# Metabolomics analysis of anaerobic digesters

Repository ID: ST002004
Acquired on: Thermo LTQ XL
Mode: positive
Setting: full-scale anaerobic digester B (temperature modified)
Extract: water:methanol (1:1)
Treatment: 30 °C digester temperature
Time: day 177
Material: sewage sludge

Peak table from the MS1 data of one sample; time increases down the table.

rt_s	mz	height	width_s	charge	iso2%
618	571.219	1.7e4	14	-	-
619	164.120	2.1e4	12	-	-
619	164.140	1.6e4	19	-	-
619	166.113	1.5e4	29	-	-
619	167.110	1.1e4	14	-	-
620	229.154	1.9e4	11	-	-
620	343.023	1.5e4	12	-	-
620	260.043	1.1e4	12	-	-
620	64.015	3.2e5	8	-	-
620	286.120	5.0e4	46	-	-
620	120.966	2.8e4	7	-	-
620	627.108	1.1e4	5	-	-
621	345.170	8.4e4	8	-	-
621	325.072	4.9e4	8	-	-
621	288.117	3.4e4	12	-	-
621	304.063	1.8e4	4	-	-
621	158.012	1.7e4	13	-	-
621	286.254	1.2e4	32	-	-
621	195.122	1.2e4	11	-	-
621	553.207	1.2e4	16	-	-
621	114.091	1.1e4	16	-	-
622	165.109	3.2e5	11	-	-
622	263.178	5.4e4	12	1	-
622	570.162	5.1e4	25	-	-
622	281.189	4.4e4	11	-	-
622	286.123	4.4e4	16	-	-
622	212.086	2.9e4	16	-	-
622	226.122	2.4e4	11	-	-
622	382.041	1.7e4	32	-	-
622	268.082	1.5e4	19	-	-
622	378.979	1.4e4	18	-	-
622	146.099	1.1e4	21	-	-
623	60.044	3.5e5	5	-	-
623	449.216	1.1e5	11	1	15
623	326.066	3.4e4	15	-	-
623	246.206	2.9e4	22	-	-
623	330.151	2.4e4	22	-	-
623	146.094	1.6e4	14	-	-
624	64.015	4.3e5	4	-	-
624	116.070	1.1e5	9	-	-
624	164.113	8.3e4	19	-	-
624	101.071	5.5e4	16	-	-
624	136.940	4.9e4	13	-	-
624	178.125	3.0e4	19	-	-
624	164.117	2.6e4	25	-	-
625	401.176	2.2e4	7	-	-
625	199.038	1.8e4	17	-	-
625	266.157	9.7e3	14	-	-
626	176.139	2.0e5	12	1	-
626	123.091	2.0e5	16	-	-
626	170.128	3.6e4	14	-	-
626	246.144	2.0e4	9	-	-
626	435.251	1.4e4	19	-	-
627	60.044	3.7e5	6	-	-
627	165.109	3.3e5	4	-	-
627	140.001	6.1e4	19	-	-
627	196.952	2.8e4	9	-	-
627	286.125	2.6e4	28	-	-
627	242.087	2.1e4	7	-	-
627	289.113	1.8e4	30	-	-
627	201.026	1.8e4	17	-	-
627	479.275	1.7e4	18	-	-
627	268.084	1.5e4	11	-	-
627	158.996	3.5e4	15	-	-
627	81.987	3.3e4	13	-	-
627	164.100	1.5e4	8	-	-
627	222.151	1.4e4	6	-	-
628	219.017	4.7e4	13	-	-
628	609.175	4.1e4	8	1	-
628	139.097	1.5e4	4	-	-
629	192.141	7.0e4	21	-	-
629	181.028	6.2e4	17	-	-
629	363.005	4.7e4	8	-	-
629	218.033	2.2e4	16	-	-
629	458.635	1.6e4	4	-	-
630	297.158	5.5e4	4	-	-
630	303.060	4.1e4	8	-	-
630	222.005	2.3e4	14	-	-
630	450.649	2.0e4	11	-	-
631	325.049	4.3e5	9	1	7
631	546.193	5.1e4	4	-	-
631	541.165	2.1e4	4	-	-
632	507.327	1.4e4	11	-	-
633	140.068	2.3e5	4	-	-
633	299.043	1.4e5	8	-	-
633	593.200	1.2e5	9	-	-
633	287.116	8.9e4	6	-	-
633	568.175	8.0e4	4	-	-
633	180.978	7.1e4	9	-	-
633	477.203	5.9e4	9	-	-
633	240.104	4.1e4	8	-	-
633	419.276	4.0e4	6	-	-
633	326.068	3.3e4	4	-	-
633	156.041	1.8e4	4	-	-
633	585.129	1.7e4	5	-	-
633	595.196	1.6e4	7	-	-
634	347.031	1.3e5	13	-	-
634	499.186	8.0e4	10	-	-
634	261.079	3.3e4	8	-	-
634	563.147	2.3e4	8	-	-
634	375.251	2.0e4	16	-	-
635	369.013	5.4e4	16	-	-
635	451.016	3.1e4	13	-	-
636	239.095	3.6e4	10	-	-
636	241.110	3.4e4	12	-	-
637	239.111	9.7e4	10	-	-
637	80.947	9.0e4	10	-	-
637	239.100	8.8e4	12	-	-
637	521.167	4.5e4	7	-	-
637	134.018	2.9e4	16	-	-
637	238.998	2.0e4	8	-	-
637	262.085	1.9e4	10	-	-
637	254.983	1.5e4	3	-	-
638	447.076	2.9e5	10	1	-
638	239.101	7.4e4	6	-	-
638	331.081	4.0e4	9	-	-
638	239.097	2.7e4	7	-	-
639	261.092	4.8e4	13	-	-
639	381.046	3.1e4	11	-	-
639	413.084	2.4e4	9	-	-
639	391.101	2.0e4	12	-	-
639	392.095	1.3e4	6	-	-
640	529.077	1.3e5	13	1	-
640	105.007	3.3e4	9	-	-
640	186.975	3.1e4	6	-	-
641	543.149	3.4e4	11	-	-
641	351.008	2.9e4	10	-	-
641	517.010	2.4e4	10	-	-
641	187.011	1.9e4	7	-	-
641	298.025	1.7e4	17	-	-
642	611.081	6.4e4	14	-	-
642	287.116	5.9e4	7	-	-
642	330.060	2.1e4	17	-	-
642	194.617	1.6e4	31	-	-
642	146.018	3.7e5	39	-	-
642	268.990	9.1e4	4	-	-
642	271.002	6.9e4	18	-	-
642	64.001	3.8e4	21	-	-
642	693.087	3.5e4	10	-	-
642	82.945	3.0e4	17	-	-
642	268.870	2.3e4	23	-	-
642	66.149	1.9e4	33	-	-
643	188.999	7.6e4	31	-	-
643	269.007	6.9e4	9	-	-
643	507.328	2.4e4	11	-	-
643	283.048	2.3e4	16	-	-
644	104.976	4.6e4	10	-	-
644	186.982	3.5e4	13	-	-
644	65.012	3.4e4	10	-	-
644	490.962	1.9e4	16	-	-
644	121.974	1.5e4	14	-	-
645	331.080	4.0e4	14	-	-
645	90.055	1.6e4	9	-	-
646	434.008	1.0e5	23	-	-
646	543.981	2.5e4	10	-	-
646	426.989	2.4e4	10	-	-
646	187.018	1.6e4	4	-	-
647	82.026	1.0e5	29	-	-
647	64.030	3.6e4	16	-	-
647	254.982	2.9e4	11	-	-
648	597.009	1.9e5	22	1	-
648	679.014	8.8e4	17	-	-
648	186.987	7.3e4	9	-	-
648	187.003	6.9e4	4	-	-
648	187.069	3.9e4	23	-	-
648	246.951	3.4e4	44	-	-
648	187.012	3.4e4	11	-	-
648	406.073	2.2e4	6	-	-
648	186.971	2.0e4	6	-	-
648	408.960	3.1e4	26	-	-
648	186.976	3.1e4	11	-	-
648	325.072	2.7e4	11	-	-
648	374.962	2.7e4	39	-	-
648	268.974	2.7e4	13	-	-
648	186.958	2.5e4	14	-	-
648	164.947	2.1e4	37	-	-
649	104.976	6.0e4	7	-	-
649	435.009	2.6e4	17	-	-
649	106.971	1.8e4	19	-	-
649	93.809	1.3e4	14	-	-
649	105.038	1.2e4	10	-	-
650	106.996	4.5e4	33	-	-
650	326.957	4.4e4	26	-	-
650	269.126	2.1e4	30	-	-
651	268.987	4.6e4	16	-	-
651	761.018	4.0e4	23	-	-
651	269.018	1.7e4	10	-	-
652	448.978	4.6e4	30	-	-
652	269.011	4.2e4	14	-	-
652	268.935	1.8e4	26	-	-
653	268.977	4.1e4	8	-	-
653	82.945	2.9e4	8	-	-
654	128.953	4.9e4	54	-	-
655	268.987	3.8e4	7	-	-
655	353.005	3.5e4	9	-	-
655	61.310	2.3e4	40	-	-
655	171.149	2.2e4	9	-	-
655	106.996	3.1e4	10	-	-
655	530.980	2.3e4	30	-	-
655	64.023	2.3e4	5	-	-
655	428.054	2.0e4	5	-	-
656	268.979	3.0e4	32	-	-
656	391.102	2.9e4	8	-	-
657	186.987	5.8e4	5	-	-
657	134.117	2.5e4	5	-	-
658	331.080	5.3e4	19	-	-
658	187.004	4.6e4	37	-	-
658	268.974	2.8e4	13	-	-
658	330.061	2.7e4	27	-	-
658	597.173	2.0e4	7	-	-
659	142.938	2.6e5	7	-	-
659	186.999	1.1e5	29	-	-
659	244.954	1.0e5	50	-	-
659	187.032	3.5e4	30	-	-
659	62.981	2.8e4	36	-	-
659	508.989	2.6e4	30	-	-
659	186.975	2.1e4	28	-	-
660	246.923	1.5e5	10	-	-
660	328.926	1.1e5	10	-	-
660	326.066	3.8e4	23	-	-
660	574.935	2.8e4	15	-	-
660	392.095	1.8e4	12	-	-
660	375.251	1.5e4	14	-	-
660	277.062	1.5e4	10	-	-
661	164.920	1.8e5	12	-	-
661	410.930	5.3e4	11	-	-
661	268.984	3.4e4	8	-	-
661	483.621	2.1e4	16	-	-
662	88.075	5.1e4	10	-	-
662	292.959	4.2e4	27	-	-
662	82.945	3.7e4	16	-	-
662	492.932	2.8e4	18	-	-
662	274.105	2.7e4	8	-	-
662	60.044	2.6e5	17	-	-
662	258.131	1.3e5	10	-	-
662	105.008	6.1e4	3	-	-
662	286.118	3.9e4	11	-	-
662	134.117	3.0e4	12	-	-
662	121.974	1.8e4	19	-	-
662	105.039	1.4e4	10	-	-
663	165.016	1.6e4	16	-	-
663	443.629	1.5e4	8	-	-
664	59.060	3.8e5	13	-	-
664	268.993	5.0e4	7	-	-
664	308.088	2.9e4	28	-	-
664	447.079	2.6e4	7	-	-
664	490.963	2.5e4	19	-	-
664	164.029	2.2e4	42	-	-
664	414.077	2.1e4	9	-	-
665	162.950	5.3e4	37	-	-
665	187.069	2.6e4	23	-	-
666	80.947	1.3e5	53	-	-
666	344.166	2.9e4	20	-	-
666	81.987	2.3e4	14	-	-
667	658.089	2.6e4	37	-	-
668	226.988	5.9e4	47	-	-
668	371.079	2.1e4	31	-	-
668	269.013	2.0e4	12	-	-
668	464.127	1.8e4	5	-	-
669	344.984	8.0e4	53	-	-
669	576.086	4.8e4	22	-	-
669	594.201	3.1e4	5	-	-
669	391.102	3.0e4	9	-	-
669	62.060	2.8e4	18	-	-
669	106.971	2.7e4	17	-	-
669	180.894	1.5e4	17	-	-
669	408.961	1.9e4	10	-	-
670	450.648	7.3e4	31	-	-
670	332.073	4.3e4	21	-	-
670	187.004	2.7e4	26	-	-
670	183.965	1.3e4	7	-	-
671	390.098	2.4e5	70	-	-
671	82.026	6.4e4	19	-	-
671	426.987	3.5e4	9	-	-
671	453.135	3.2e4	17	2	-
671	615.183	3.1e4	24	-	-
671	310.099	2.6e4	31	-	-
671	268.984	2.1e4	10	-	-
672	412.080	2.5e5	50	1	-
672	494.083	1.2e5	42	-	-
672	308.101	6.3e4	8	-	-
672	483.621	3.1e4	24	-	-
672	535.084	1.6e4	10	-	-
673	594.204	3.0e4	28	-	-
673	62.060	2.3e4	9	-	-
673	451.647	2.1e4	29	-	-
674	60.044	3.2e5	5	-	-
674	448.978	4.2e4	26	-	-
675	463.625	3.5e4	17	-	-
675	99.360	1.4e4	13	-	-
675	451.150	4.7e4	10	-	-
675	597.172	2.9e4	24	-	-
677	331.081	4.8e4	39	-	-
678	524.623	3.1e4	17	-	-
678	426.987	2.9e4	9	-	-
678	173.788	1.8e4	43	-	-
678	186.982	1.5e4	4	-	-
678	414.077	1.5e4	19	-	-
678	443.628	1.5e4	8	-	-
679	74.096	3.4e4	34	-	-
679	484.123	1.2e4	10	-	-
680	104.996	4.1e4	6	-	-
680	106.086	1.4e4	10	-	-
680	464.125	1.1e4	6	-	-
681	452.634	4.8e4	8	-	-
681	308.088	4.6e4	21	-	-
681	269.006	3.4e4	21	-	-
681	311.095	2.2e4	46	-	-
681	392.095	1.8e4	30	-	-
682	386.073	1.9e4	25	-	-
682	105.007	1.3e4	18	-	-
682	331.077	3.2e4	11	-	-
683	104.108	6.3e4	15	-	-
683	308.104	2.7e4	25	-	-
683	105.001	1.4e4	8	-	-
684	287.116	1.4e5	19	1	-
684	326.066	4.9e4	5	-	-
684	451.615	1.7e4	7	-	-
685	284.972	4.1e5	54	1	7
685	262.981	9.8e4	97	-	-
685	64.014	4.5e4	5	-	-
685	419.276	4.1e4	16	-	-
685	308.087	4.0e4	16	-	-
685	325.050	3.4e4	15	-	-
685	286.106	2.7e4	27	-	-
685	240.109	2.1e4	11	-	-
685	471.612	2.1e4	10	-	-
685	144.927	1.1e4	12	-	-
685	153.063	9.8e3	8	-	-
686	463.626	4.1e4	18	-	-
686	451.150	2.8e4	10	-	-
686	308.112	1.3e4	9	-	-
686	146.094	8.6e3	8	-	-
687	287.116	1.6e5	4	1	-
687	104.137	1.2e4	11	-	-
688	367.978	1.3e4	15	-	-
689	121.974	1.6e4	11	-	-
689	82.945	4.0e4	20	-	-
689	260.927	3.0e4	8	-	-
689	299.043	1.8e4	31	-	-
689	611.172	1.5e4	12	-	-
690	81.987	4.6e4	18	-	-
690	165.113	4.2e4	18	-	-
690	375.250	1.9e4	46	-	-
690	443.628	1.6e4	11	-	-
690	180.894	1.4e4	9	-	-
691	287.116	1.7e5	4	-	-
691	366.975	1.0e5	59	-	-
691	64.014	6.6e4	3	-	-
691	186.991	4.3e4	8	-	-
691	204.967	3.9e4	27	-	-
691	268.102	2.6e4	23	-	-
691	360.958	2.5e4	18	-	-
691	203.972	2.3e4	21	-	-
691	510.056	1.9e4	22	-	-
691	77.071	1.5e4	7	-	-
691	158.012	9.6e3	9	-	-
692	104.109	4.3e4	5	-	-
692	82.026	4.2e4	14	-	-
692	286.120	2.5e4	12	-	-
692	64.030	2.0e4	6	-	-
692	268.993	1.9e4	9	-	-
692	170.128	1.8e4	18	-	-
692	62.060	1.6e4	13	-	-
692	78.955	1.5e4	14	-	-
692	388.035	1.2e4	8	-	-
692	247.128	1.0e4	8	-	-
692	241.101	9.5e3	7	-	-
693	326.066	6.3e4	33	-	-
693	286.108	3.5e4	16	-	-
693	279.159	1.2e4	15	-	-
693	164.029	8.2e3	7	-	-
694	156.041	2.2e4	21	-	-
694	277.061	1.9e4	32	-	-
694	118.086	1.3e4	18	-	-
695	268.098	4.7e4	7	-	-
695	269.003	1.6e4	13	-	-
696	165.109	3.6e4	16	-	-
696	120.969	2.1e4	8	-	-
696	60.044	4.3e5	9	-	-
696	428.054	3.2e4	30	-	-
696	82.944	2.8e4	15	-	-
696	389.213	2.0e4	19	-	-
696	176.102	1.3e4	16	-	-
696	610.177	1.3e4	21	-	-
697	242.961	1.7e4	28	-	-
697	289.112	1.5e4	26	-	-
698	128.953	1.9e4	9	-	-
699	104.961	2.2e4	19	-	-
699	192.024	1.3e4	14	-	-
699	98.918	1.2e4	13	-	-
699	246.951	1.1e4	15	-	-
699	107.966	9.4e3	4	-	-
700	148.060	5.2e4	15	-	-
700	300.946	4.8e4	39	-	-
700	216.063	2.7e4	6	-	-
700	186.990	2.3e4	7	-	-
700	104.976	1.7e4	14	-	-
700	158.012	1.2e4	14	-	-
701	218.943	1.2e5	42	-	-
